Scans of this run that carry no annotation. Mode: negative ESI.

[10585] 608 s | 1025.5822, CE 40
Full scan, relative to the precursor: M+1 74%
[152.995[100%] 78.958[77%] 267.232[59%] 1025.578[38%] 560.300[28%] 96.968[9%] 690.509[6%] 224.851[5%] 181.086[5%] 215.090[5%] 208.829[5%] 84.013[4%]]

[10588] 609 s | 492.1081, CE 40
[295.264[100%] 78.958[13%] 196.037[9%] 140.011[4%] 296.267[3%]]

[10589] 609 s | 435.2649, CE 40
[267.233[100%] 268.236[6%] 185.021[3%] 78.958[2%] 110.984[2%]]

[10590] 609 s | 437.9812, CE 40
[269.239[100%] 267.233[55%] 268.236[51%] 270.242[7%] 78.958[6%] 110.984[4%] 185.021[2%]]

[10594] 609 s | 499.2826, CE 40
[217.752[100%] 227.200[54%] 152.995[52%] 267.234[49%] 253.217[35%] 78.958[34%] 158.978[15%] 226.967[13%] 254.221[13%] 329.351[12%] 310.027[11%]]

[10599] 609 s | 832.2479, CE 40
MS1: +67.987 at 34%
[295.262[100%] 112.985[90%] 492.308[50%] 560.302[45%] 78.958[23%] 218.760[22%] 228.227[21%] 145.893[20%] 542.725[19%] 65.051[19%] 257.141[18%] 72.066[18%]]

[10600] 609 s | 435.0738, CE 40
[267.233[100%] 268.237[4%] 185.021[3%] 110.984[2%] 78.958[2%]]

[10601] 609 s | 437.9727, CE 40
[269.239[100%] 267.233[55%] 268.236[52%] 270.243[8%] 217.803[6%] 78.958[5%] 110.984[3%]]

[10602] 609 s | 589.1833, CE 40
[112.984[100%] 248.960[46%] 115.919[28%] 316.947[25%] 130.943[20%] 180.972[17%] 100.932[8%] 217.793[6%] 384.935[4%] 152.994[3%] 316.986[2%] 217.830[2%] 78.958[2%] 217.756[2%] 218.744[2%]]

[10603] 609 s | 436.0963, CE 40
[267.233[100%] 268.237[58%] 78.958[4%] 185.021[4%] 110.984[4%]]

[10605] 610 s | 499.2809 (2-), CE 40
[217.927[100%] 227.201[96%] 267.233[79%] 152.995[64%] 253.217[59%] 217.900[59%] 499.281[37%] 78.958[33%] 158.977[32%] 226.966[18%] 303.442[17%] 254.219[17%] 771.351[16%] 228.205[15%] 428.593[14%] 304.106[14%] 232.851[14%] 768.792[14%] 746.056[13%] 246.625[12%] 181.526[12%] 290.496[12%] 136.354[12%]]

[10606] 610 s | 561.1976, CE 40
[296.268[100%] 493.313[88%] 78.958[47%] 267.233[44%] 268.236[40%] 152.995[38%] 295.264[35%] 196.037[11%] 217.917[10%] 493.214[9%] 292.060[9%] 140.011[8%] 492.310[5%] 293.063[5%] 217.881[5%] 153.998[4%] 197.040[3%] 441.267[2%] 356.277[2%] 505.223[2%] 248.095[2%]]

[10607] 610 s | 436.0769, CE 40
[267.234[100%] 268.237[54%] 78.958[4%] 185.021[4%] 110.984[3%]]

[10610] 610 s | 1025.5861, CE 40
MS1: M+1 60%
[152.995[100%] 267.233[63%] 78.958[61%] 1025.585[33%] 560.299[26%] 96.969[9%] 553.218[6%] 218.024[5%]]

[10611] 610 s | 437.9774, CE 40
[269.239[100%] 267.233[56%] 268.236[51%] 270.242[7%] 78.958[5%] 110.984[4%] 185.021[3%]]

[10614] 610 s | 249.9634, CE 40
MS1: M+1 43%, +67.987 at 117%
[112.984[100%] 113.988[99%] 79.956[24%] 233.800[11%] 195.014[11%] 51.962[10%]]

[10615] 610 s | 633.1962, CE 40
[227.201[100%] 255.233[39%] 78.958[11%] 110.984[7%] 167.011[7%] 519.205[6%] 423.254[5%] 387.163[3%] 227.175[3%] 164.927[3%] 228.206[2%]]

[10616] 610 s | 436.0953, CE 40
[267.233[100%] 268.236[79%] 78.958[4%] 110.984[4%] 185.021[4%]]

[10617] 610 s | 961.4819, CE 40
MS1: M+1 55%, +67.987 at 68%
[267.233[100%] 435.251[38%] 503.241[13%] 893.503[10%] 268.236[5%] 694.895[4%] 78.958[3%] 110.984[3%] 684.282[3%] 460.538[3%] 263.806[3%]]

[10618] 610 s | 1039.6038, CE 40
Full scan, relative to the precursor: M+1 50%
[152.995[100%] 78.958[85%] 267.233[43%] 1039.608[24%] 281.249[19%] 1007.577[17%] 253.218[16%] 295.266[11%] 224.840[10%] 560.302[9%] 995.289[8%] 106.859[7%] 170.090[7%]]

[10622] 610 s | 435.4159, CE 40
[267.233[100%] 268.236[5%] 78.958[2%] 185.021[2%] 110.984[2%]]

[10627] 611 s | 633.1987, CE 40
[227.201[100%] 255.233[37%] 78.958[10%] 110.984[9%] 167.010[7%] 519.206[6%] 220.903[5%] 423.253[4%] 387.163[3%] 164.926[2%] 587.198[2%] 220.926[2%]]

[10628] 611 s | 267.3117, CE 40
[217.753[100%]]

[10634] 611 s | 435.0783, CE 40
[267.233[100%] 185.021[3%] 78.958[3%] 110.984[2%]]

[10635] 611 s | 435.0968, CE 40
[267.233[100%] 185.021[3%] 268.236[2%] 78.958[2%] 110.984[2%]]

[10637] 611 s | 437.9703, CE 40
[269.239[100%] 267.233[53%] 268.236[50%] 270.242[7%] 78.958[5%] 110.984[3%] 185.021[3%]]

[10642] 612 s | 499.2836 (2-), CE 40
[227.200[100%] 267.233[93%] 152.994[75%] 253.217[67%] 158.978[45%] 254.222[42%] 303.443[31%] 499.285[28%] 78.958[22%] 226.965[20%] 694.624[19%] 479.006[16%]]

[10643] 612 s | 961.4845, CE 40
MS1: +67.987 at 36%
[267.233[100%] 435.250[37%] 893.502[9%] 503.241[8%] 267.265[5%] 78.958[4%] 503.456[4%] 435.307[4%] 185.021[4%] 436.258[4%] 125.135[3%] 112.984[3%] 410.184[3%]]

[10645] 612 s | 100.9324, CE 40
[100.932[100%] 86.000[3%]]

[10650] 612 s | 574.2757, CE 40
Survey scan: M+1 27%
[267.233[100%] 506.284[52%] 152.995[51%] 78.958[35%] 116.927[28%] 221.831[28%] 295.265[18%] 268.236[9%] 500.703[8%] 345.165[8%] 453.018[7%] 156.811[7%] 176.118[6%]]

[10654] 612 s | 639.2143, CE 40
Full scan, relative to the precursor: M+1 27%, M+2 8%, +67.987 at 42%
[267.233[100%] 435.251[40%] 503.237[25%] 112.984[15%] 78.958[5%] 268.236[4%] 110.984[3%] 152.994[3%]]

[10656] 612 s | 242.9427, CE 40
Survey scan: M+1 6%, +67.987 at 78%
[174.955[100%] 146.960[77%] 118.965[17%] 160.976[4%]]

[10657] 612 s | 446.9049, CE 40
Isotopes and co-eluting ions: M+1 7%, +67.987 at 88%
[174.955[100%] 146.960[50%] 242.942[43%] 218.199[36%] 218.224[10%] 279.234[8%] 310.931[7%] 355.043[4%] 299.325[4%]]

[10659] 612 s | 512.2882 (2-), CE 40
[267.233[100%] 152.995[32%] 512.288[22%] 218.706[18%] 218.148[13%] 78.958[12%] 218.729[12%] 268.236[9%] 218.187[8%] 757.344[8%] 218.685[6%] 303.454[5%] 758.352[5%] 126.374[4%] 102.956[4%] 214.903[4%] 143.696[4%] 104.953[3%] 111.829[3%] 153.692[3%] 218.229[3%]]

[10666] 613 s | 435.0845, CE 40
[267.233[100%] 78.958[3%] 185.021[2%] 268.236[2%] 110.984[2%]]

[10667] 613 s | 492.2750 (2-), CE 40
[295.264[100%] 267.233[14%] 78.958[10%] 196.037[10%] 227.201[5%] 152.995[5%] 140.011[5%] 296.267[3%] 214.048[2%]]

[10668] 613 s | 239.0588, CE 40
[223.028[100%] 102.956[43%] 74.989[8%] 91.021[5%] 149.008[4%] 112.984[3%] 93.001[2%]]

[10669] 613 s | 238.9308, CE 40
[223.028[100%] 102.955[52%] 91.021[7%] 74.990[6%] 112.985[3%] 57.917[2%]]

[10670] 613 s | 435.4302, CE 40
[267.233[100%] 268.236[4%] 185.021[3%] 78.958[3%] 110.984[2%]]

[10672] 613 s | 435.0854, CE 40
[267.233[100%] 268.236[61%] 78.958[5%] 110.984[4%] 185.021[3%]]

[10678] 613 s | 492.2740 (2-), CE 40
[295.264[100%] 267.232[18%] 78.958[10%] 227.201[9%] 196.037[9%] 152.994[7%] 140.010[4%] 424.248[3%] 220.193[2%] 296.266[2%]]

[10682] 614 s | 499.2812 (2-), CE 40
[218.251[100%] 152.995[72%] 267.234[67%] 227.201[67%] 253.216[59%] 158.977[33%] 499.279[28%] 254.220[28%] 78.958[23%] 226.964[18%] 303.451[16%] 130.982[15%] 309.687[12%] 530.421[12%] 239.739[10%] 165.313[10%] 116.004[10%] 146.282[9%] 230.530[9%] 168.827[9%]]

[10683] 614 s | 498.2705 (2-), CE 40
[253.217[100%] 218.213[72%] 498.272[56%] 218.240[40%] 152.995[39%] 78.958[26%] 267.233[19%] 637.768[12%] 648.848[12%] 483.252[11%] 254.221[11%] 140.244[11%] 73.901[10%] 70.056[10%] 119.524[10%] 137.269[9%]]

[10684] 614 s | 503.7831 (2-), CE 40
[267.233[100%] 435.251[39%] 268.236[8%] 436.254[4%] 185.021[3%] 78.958[2%] 110.984[2%]]

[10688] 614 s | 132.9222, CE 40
[115.919[100%] 132.922[12%] 116.919[9%] 100.932[7%] 117.917[5%]]

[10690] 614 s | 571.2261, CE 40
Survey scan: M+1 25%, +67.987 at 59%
[267.233[100%] 435.251[44%] 503.238[18%] 78.958[4%] 112.984[4%] 268.236[3%] 110.984[3%] 167.010[3%] 185.021[2%]]

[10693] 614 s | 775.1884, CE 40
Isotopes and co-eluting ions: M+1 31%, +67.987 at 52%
[267.233[100%] 112.984[55%] 218.278[44%] 503.238[44%] 435.252[19%] 248.960[7%] 180.973[6%]]

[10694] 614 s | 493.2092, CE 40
[267.232[100%] 296.267[98%] 295.263[42%] 78.958[42%] 268.236[29%] 493.212[28%] 152.995[24%] 227.201[18%] 435.251[14%] 228.205[14%] 140.010[7%] 196.037[6%] 472.570[5%] 161.885[4%] 57.005[4%] 111.152[4%] 399.490[4%]]

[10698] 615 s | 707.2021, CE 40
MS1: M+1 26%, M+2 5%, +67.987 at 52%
[267.232[100%] 503.237[38%] 112.984[26%] 435.251[20%] 78.958[4%] 180.972[4%] 268.236[4%] 185.020[3%] 571.222[3%] 248.061[2%] 267.318[2%] 182.788[2%] 361.866[2%] 118.032[2%]]

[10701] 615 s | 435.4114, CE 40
[267.233[100%] 268.236[6%] 78.958[3%] 185.021[3%] 110.984[2%]]

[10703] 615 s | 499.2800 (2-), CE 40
[267.233[100%] 227.201[88%] 152.995[86%] 253.216[84%] 254.220[59%] 158.977[57%] 78.958[47%] 303.462[31%] 694.120[24%] 499.281[23%] 226.964[18%] 479.008[17%] 303.428[15%] 389.201[14%] 253.189[14%] 128.344[14%] 257.410[13%] 168.095[12%]]

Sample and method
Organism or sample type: Edwardsiella tarda
Acquired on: Agilent 6470A
Run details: time: 5 h; material: Bacterial cells; medium: M9 minimal medium; treatment: exogenous L-arginine; strain: ATCC 15947; chromatography: Normal phase; Agilent ZORBAX Eclipse Plus C18 (100 x 2.1 mm, 3.5 µm)
Dataset: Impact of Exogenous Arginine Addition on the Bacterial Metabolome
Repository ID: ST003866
